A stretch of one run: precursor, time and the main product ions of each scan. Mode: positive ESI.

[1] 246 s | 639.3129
mz,intensity
84.0531,18
102.0629,18
108.0643,16
120.0852,28
129.1063,28
187.1122,19
199.1772,23
203.0947,20
207.0681,34
213.1253,31
213.1738,16
215.1796,18
227.1735,41
228.1796,21
237.1191,19
254.1464,22
260.1114,40
272.1660,18
287.0729,23
326.2417,36
327.2094,19
331.0814,20
361.1446,20
362.1602,16
375.2073,21
403.1977,41
425.1884,41
425.3073,29
446.2329,23
459.6890,20
474.2343,29
474.2616,28
475.2390,28
554.2693,17
619.2075,16
639.3141,100

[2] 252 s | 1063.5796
mz,intensity
173.1644,7
194.1264,8
353.2468,7
355.2563,13
402.1088,8
449.9341,8
462.2662,28
478.2519,9
478.3456,7
480.2765,68
480.5000,7
481.2793,50
482.2820,12
492.2709,8
493.2821,11
494.2885,7
498.2906,14
499.2857,11
510.2888,100
511.2931,39
512.2847,12
513.2766,8
516.2977,10
517.3057,8
526.2826,15
528.2961,21
529.2986,9
538.2889,9
538.3167,11
544.2872,7
546.3063,45
547.3074,11
548.3093,10
598.2899,7
821.3765,7
1013.4667,9

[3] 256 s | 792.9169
mz,intensity
126.0272,17
128.0243,6
228.1430,7
259.0015,5
260.0871,5
307.2314,5
337.2504,8
342.1674,7
355.2663,9
376.2071,9
377.4187,5
448.0089,5
462.2624,40
462.5564,6
463.2663,9
463.3074,8
468.7547,6
480.2752,100
480.3624,5
481.2788,60
482.2794,9
496.2715,7
498.2853,23
498.3442,5
500.2076,5
508.2263,5
516.1937,6
516.3023,7
522.2225,6
536.2752,5
536.3074,5
538.2861,16
539.2825,7
554.4487,6
555.2595,7
679.7776,5

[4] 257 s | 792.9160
mz,intensity
126.0266,7
148.0627,4
159.0039,5
159.1192,3
162.1423,5
177.1707,4
263.0190,5
337.2525,15
355.2638,4
356.2710,6
415.1673,3
462.2681,38
462.7616,4
463.2733,13
464.2729,9
471.7377,4
478.2562,4
480.0964,4
480.2752,100
480.3729,4
481.2778,26
481.3799,5
482.2761,8
498.2850,17
499.2874,7
499.3609,4
500.2142,9
516.2866,5
532.3015,4
535.3273,4
538.2790,7
538.3257,5
539.6871,3
554.2576,4
642.2142,4
674.3584,4

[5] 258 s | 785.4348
mz,intensity
126.0272,9
330.1264,3
347.2345,2
460.2537,3
462.2664,24
463.2683,9
477.9232,2
478.2569,16
479.2600,5
480.1899,3
480.2766,100
481.2813,34
482.2782,11
494.9862,3
496.2714,10
496.3240,3
497.2753,4
498.2852,30
499.2871,11
501.3050,3
502.2580,2
514.2791,5
515.2951,4
516.2974,13
517.3008,5
520.2714,9
525.8036,3
532.2878,2
533.3232,3
534.2907,3
534.3201,3
537.2560,3
538.2779,70
539.2825,28
540.2786,10
541.2741,3

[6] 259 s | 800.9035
mz,intensity
187.1172,11
223.7866,10
231.0889,9
271.0650,9
283.1453,9
318.2090,10
339.2652,8
355.2581,14
374.6974,9
387.8042,8
420.7268,10
439.3666,9
451.2797,9
454.8211,11
462.2260,9
462.2664,29
462.3283,9
463.2723,18
464.2686,11
480.2740,100
481.2789,76
481.3365,8
482.2834,15
496.2722,8
498.2953,20
499.3567,10
503.1485,10
515.1873,8
516.1837,19
516.2923,18
535.2172,15
541.3447,15
542.3089,8
542.3459,12
617.3972,9
677.2422,8

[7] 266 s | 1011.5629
mz,intensity
125.1018,8
126.0258,14
169.1311,7
208.0689,8
219.1366,7
237.2333,7
302.1381,7
337.2527,9
353.2429,7
357.2592,7
380.1931,8
394.2075,7
460.2534,9
461.2617,11
462.2660,33
462.3389,9
463.2672,15
478.2615,29
479.2664,10
480.2789,64
481.2743,28
491.7018,7
493.7183,9
496.0422,7
496.2714,100
497.2743,45
498.2852,67
499.2888,36
500.2758,8
516.2933,12
543.3281,7
755.8813,8
886.5583,10
1000.9590,7
1002.0851,7
1011.5660,11

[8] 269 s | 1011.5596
mz,intensity
116.0755,4
126.0330,4
288.1255,5
314.1758,5
337.2496,6
342.1894,4
359.1775,4
373.2690,5
460.2470,7
461.2554,5
462.2666,21
463.2764,6
476.2731,4
478.2644,20
479.2609,7
480.2752,32
481.2792,6
482.2965,6
485.2911,4
496.2719,100
496.3685,4
497.2742,40
498.2841,76
499.2886,14
499.3652,4
500.2980,4
501.2994,6
514.2829,11
520.2890,4
537.2699,4
676.9263,4
754.3618,4
885.5295,5
976.4811,4
1009.5441,6
1011.5559,4

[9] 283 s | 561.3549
mz,intensity
91.0631,20
107.0931,16
123.1177,10
126.0252,19
133.1209,11
147.0487,10
159.1067,11
161.1340,12
171.1481,10
171.1689,14
191.0724,10
208.0640,12
209.0948,14
211.1488,11
221.9290,15
224.1168,12
227.1769,13
240.0767,10
243.0797,15
304.1765,11
319.2438,17
320.2487,14
337.2521,57
345.2373,13
352.1647,14
355.2892,10
366.1773,11
368.1839,11
462.2614,100
463.2711,41
464.2663,14
480.2696,18
482.2658,18
522.2454,11
545.3452,10
558.2439,15

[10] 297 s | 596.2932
mz,intensity
89.0469,8
92.9908,7
140.1183,8
141.1106,8
168.0781,8
185.1702,8
187.0902,7
199.1098,8
200.1518,9
201.1282,8
205.1034,10
220.1589,7
224.9480,8
229.1984,7
249.1326,8
266.1738,10
308.8121,7
316.1589,7
355.2471,9
356.2467,9
358.2670,9
395.0685,8
435.1646,12
435.6665,8
446.0212,8
458.1895,8
530.5189,8
554.2457,11
558.3130,8
560.2780,9
576.2601,13
579.2846,9
579.8362,8
591.1104,7
594.2720,47
596.2900,100

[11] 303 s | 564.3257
mz,intensity
83.0972,11
120.0846,11
121.1059,16
147.1222,15
155.1073,14
160.1213,16
165.1337,13
166.1303,14
183.1214,15
200.1404,14
211.1490,14
225.1706,14
226.1719,14
228.1340,20
253.1977,27
255.2166,32
266.1938,18
279.2089,11
281.2240,21
285.2174,14
295.2382,11
297.2104,15
313.2431,11
375.3053,12
380.3015,12
393.3136,60
394.3159,41
411.3252,100
412.3309,74
429.3351,53
430.3387,22
445.9538,11
447.3485,20
448.3529,17
510.2632,18
561.2428,12

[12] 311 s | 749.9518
mz,intensity
120.0952,9
161.1367,10
166.1278,10
171.1119,16
175.1185,9
201.1659,10
227.1176,10
269.1573,10
278.1240,9
314.1334,9
364.1454,13
388.1021,10
389.2778,10
418.2600,9
462.1894,10
462.2630,9
463.2841,9
464.2810,100
464.3501,10
465.2844,30
466.2802,13
482.2942,42
483.2859,11
484.2959,9
485.3006,9
485.8481,9
500.3054,18
501.3022,21
502.3155,11
522.2938,10
523.2867,9
571.3472,9
582.3995,11
597.3273,9
613.5265,9
686.2619,9

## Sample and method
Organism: Mus musculus
MS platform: maXis
Method: extraction ethanol-water (9:1); C18 positive ESI
Sex: female
Extract: ethanol-water (9:1)
Health: healthy
Genotype: germ free
Dataset: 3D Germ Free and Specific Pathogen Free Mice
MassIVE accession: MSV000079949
